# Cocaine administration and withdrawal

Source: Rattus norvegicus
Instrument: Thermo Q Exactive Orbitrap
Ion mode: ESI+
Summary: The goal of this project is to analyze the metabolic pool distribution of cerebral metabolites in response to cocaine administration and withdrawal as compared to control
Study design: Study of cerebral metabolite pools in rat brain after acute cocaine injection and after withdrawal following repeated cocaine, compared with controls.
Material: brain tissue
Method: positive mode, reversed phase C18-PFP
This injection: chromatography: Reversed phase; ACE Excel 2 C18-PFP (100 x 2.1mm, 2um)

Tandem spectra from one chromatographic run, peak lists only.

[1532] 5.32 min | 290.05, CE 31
273.09=999,
272.23=319,
271.08=313,
257.06=190,
261.16=118,
243.13=87,
245.12=85,
247.03=71,
258.08=71,
226.99=69

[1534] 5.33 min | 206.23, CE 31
191.20=999

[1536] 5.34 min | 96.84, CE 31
69.21=999,
55.25=858,
67.21=205,
68.28=120

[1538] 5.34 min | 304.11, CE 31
285.13=999,
287.05=619,
271.04=552,
286.15=313,
275.15=308,
273.05=269,
272.12=246,
257.14=244,
261.17=225,
247.19=197

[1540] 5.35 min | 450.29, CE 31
432.94=999,
288.94=324,
144.95=201,
216.63=130,
360.94=61,
288.27=45

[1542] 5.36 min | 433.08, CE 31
373.04=999,
401.05=983,
414.51=735,
400.03=635,
416.69=569,
405.02=525,
415.37=493,
389.35=339,
403.66=308,
402.09=304

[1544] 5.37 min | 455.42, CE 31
436.96=999,
455.40=542,
292.94=229,
383.57=201,
305.42=150,
423.24=85,
419.14=75,
395.00=70,
146.83=66,
427.33=60

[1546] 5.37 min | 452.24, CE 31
434.04=999,
433.43=251,
289.90=241,
288.99=149,
145.13=104,
435.07=82,
217.73=68,
216.67=65,
361.95=59,
146.12=44

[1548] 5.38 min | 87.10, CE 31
55.10=999,
69.17=515,
57.12=77

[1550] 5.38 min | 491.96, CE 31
459.10=999,
474.41=563,
473.38=484,
431.16=358,
427.10=297,
458.27=269,
461.17=268,
475.28=232,
481.69=229,
460.31=228

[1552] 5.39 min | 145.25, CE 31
85.13=999,
127.07=479,
86.15=68,
103.14=58

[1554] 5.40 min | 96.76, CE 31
69.26=999,
55.10=490,
67.07=95

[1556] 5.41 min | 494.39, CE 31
476.30=999,
184.10=314

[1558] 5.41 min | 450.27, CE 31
433.06=999,
288.97=383,
145.02=220,
432.43=189,
216.79=160,
360.94=111,
288.28=54

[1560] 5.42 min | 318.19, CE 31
299.12=999,
285.04=997,
301.29=738,
289.03=732,
271.10=697,
300.20=666,
287.08=630,
259.05=593,
161.16=336,
261.16=334

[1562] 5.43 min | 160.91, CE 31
129.08=999,
143.02=75,
128.00=61,
118.12=44

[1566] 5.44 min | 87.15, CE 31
55.09=999,
69.08=541,
57.19=89

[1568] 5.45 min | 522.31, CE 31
504.94=999,
288.99=412,
216.76=137,
360.92=110,
432.97=89,
288.38=68,
503.38=47

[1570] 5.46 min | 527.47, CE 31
509.00=999,
527.43=398,
481.35=337,
510.09=320,
502.49=154,
314.07=121,
361.74=107,
290.11=102,
465.48=99,
315.12=95

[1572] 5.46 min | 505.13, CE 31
473.31=999,
477.20=810,
461.33=690,
445.08=647,
455.20=420,
487.53=401,
454.24=380,
491.22=368,
475.16=337,
273.05=294

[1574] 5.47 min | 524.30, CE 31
506.14=999,
505.52=276,
289.92=266,
288.98=218,
433.86=113,
507.12=81,
362.12=66,
216.43=61,
361.46=61,
217.22=47

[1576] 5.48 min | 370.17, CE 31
353.23=999,
261.23=407,
313.23=344,
311.02=314,
339.13=278,
351.21=260,
323.35=216,
337.09=213,
352.00=209,
360.58=207

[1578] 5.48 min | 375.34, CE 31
357.09=999,
342.56=482,
315.18=337,
345.15=312,
343.42=286,
209.18=281,
221.04=257,
234.36=233,
358.08=206,
303.41=198

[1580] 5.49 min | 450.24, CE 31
432.99=999,
288.92=244,
144.99=173,
417.21=140,
432.19=124,
431.23=96,
216.41=90,
360.86=87,
418.39=69,
440.27=57

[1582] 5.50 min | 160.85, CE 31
129.03=999,
143.07=97,
128.02=55,
142.23=43

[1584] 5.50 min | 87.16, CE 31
55.08=999,
69.15=689,
57.20=75

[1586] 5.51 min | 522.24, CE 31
505.08=999,
184.10=525,
504.38=520,
289.08=479,
216.87=140,
360.90=122,
433.06=86,
288.40=81,
432.32=61,
216.02=49

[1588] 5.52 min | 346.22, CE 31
329.06=999,
311.30=198,
313.01=113,
285.04=60

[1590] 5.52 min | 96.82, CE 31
69.12=999,
55.23=688,
79.15=463,
96.76=193

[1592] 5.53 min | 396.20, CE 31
379.38=999,
287.32=504,
269.24=196,
361.34=120,
378.77=105,
153.13=50

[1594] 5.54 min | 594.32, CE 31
577.07=999,
288.91=752,
432.78=248,
360.99=219,
216.70=145,
505.09=126,
576.36=122,
360.11=48

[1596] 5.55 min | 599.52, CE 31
581.10=999,
599.48=347,
337.02=116,
436.55=100,
552.96=80,
582.23=78,
527.34=75,
435.32=72,
290.65=72,
549.42=70

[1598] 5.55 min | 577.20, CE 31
520.44=999,
425.12=913,
265.42=610,
517.74=595,
533.78=549,
441.25=523,
515.95=493,
546.10=479,
548.92=454,
521.69=439

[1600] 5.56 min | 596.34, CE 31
578.09=999,
577.18=443,
289.07=290,
289.95=260,
360.88=141,
433.94=140,
506.01=115,
361.89=99,
288.42=79,
216.35=75

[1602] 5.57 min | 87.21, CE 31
55.09=999,
69.16=620,
57.19=78

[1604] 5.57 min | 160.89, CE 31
129.10=999,
143.13=105,
128.24=104

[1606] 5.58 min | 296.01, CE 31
279.21=999,
261.24=136,
263.20=82,
277.18=80,
243.28=72,
232.87=56

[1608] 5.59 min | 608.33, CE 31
591.22=999,
590.28=253,
559.55=106,
589.09=43

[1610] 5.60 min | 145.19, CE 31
85.10=999,
127.04=508,
86.10=69,
103.11=48

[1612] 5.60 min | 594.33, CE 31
577.16=999,
288.99=754,
576.55=500,
361.01=326,
432.85=252,
561.43=235,
288.38=180,
504.72=145,
216.22=106,
562.45=90

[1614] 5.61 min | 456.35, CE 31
439.09=999

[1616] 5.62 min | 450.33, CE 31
432.90=999,
288.95=330,
145.15=152,
216.76=109,
360.94=78,
431.37=75,
403.17=48,
417.48=48,
288.29=45

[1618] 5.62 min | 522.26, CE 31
505.04=999,
289.04=400,
503.31=340,
489.26=320,
504.34=225,
285.09=164,
432.86=161,
360.97=151,
293.29=107,
490.32=106

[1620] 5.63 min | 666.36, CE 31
649.10=999,
289.10=746,
432.94=373,
360.87=307,
505.07=251,
288.43=226,
648.42=201,
576.96=195,
216.80=144,
431.28=70

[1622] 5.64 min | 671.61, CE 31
653.27=999,
652.53=560,
599.48=444,
638.58=420,
244.08=343,
390.80=323,
317.10=319,
622.40=294,
343.44=250,
367.43=246

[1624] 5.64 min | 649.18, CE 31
647.50=999,
603.55=222,
629.90=221,
321.35=184,
618.45=163,
617.31=152,
616.33=149,
395.32=139,
630.59=119,
620.51=114

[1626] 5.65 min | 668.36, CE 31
650.13=999,
289.02=364,
289.97=311,
649.53=272,
433.94=204,
506.04=155,
432.77=152,
361.32=140,
578.02=132,
360.45=112

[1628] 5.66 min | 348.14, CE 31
331.01=999,
223.10=52,
329.28=49,
315.19=44

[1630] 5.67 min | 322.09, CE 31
305.27=999,
287.31=162,
269.22=110,
221.22=90,
207.18=49,
235.24=49,
203.22=40

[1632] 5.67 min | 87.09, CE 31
55.08=999,
69.07=683,
57.12=76

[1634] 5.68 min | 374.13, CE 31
357.16=999,
339.29=281,
356.51=133,
341.12=63,
355.19=56

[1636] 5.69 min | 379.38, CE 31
360.87=999,
346.38=324,
362.20=308,
289.05=303,
361.56=163,
144.95=143,
216.40=102,
343.13=102,
217.15=95,
370.75=78

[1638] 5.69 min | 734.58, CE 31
701.45=999,
344.99=598,
715.65=572,
702.40=526,
670.29=483,
343.22=453,
687.36=419,
689.37=388,
716.47=366,
717.55=329

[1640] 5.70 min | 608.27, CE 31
591.29=999,
590.46=670,
589.43=261,
559.38=117,
575.57=61,
557.27=47,
574.84=44

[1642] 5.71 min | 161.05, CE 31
129.01=999,
143.12=48

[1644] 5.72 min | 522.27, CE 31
505.05=999,
289.08=464,
489.28=174,
504.42=154,
503.58=154,
432.85=140,
216.83=126,
361.13=103,
522.60=95,
288.34=93

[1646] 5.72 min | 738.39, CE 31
288.88=999,
721.19=795,
504.88=425,
432.96=383,
360.79=363,
649.05=172,
577.04=170,
720.35=131,
432.19=110,
576.20=51

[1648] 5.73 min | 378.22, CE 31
345.08=999,
347.28=994,
359.27=863,
346.11=786,
348.52=490,
360.35=467,
333.16=398,
364.95=313,
361.28=306,
223.16=247

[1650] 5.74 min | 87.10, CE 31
55.07=999,
69.09=586,
57.14=102

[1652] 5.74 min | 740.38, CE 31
721.20=999,
289.00=610,
722.22=407,
432.92=360,
360.93=270,
720.50=232,
505.09=211,
576.96=155,
648.97=155,
504.42=136
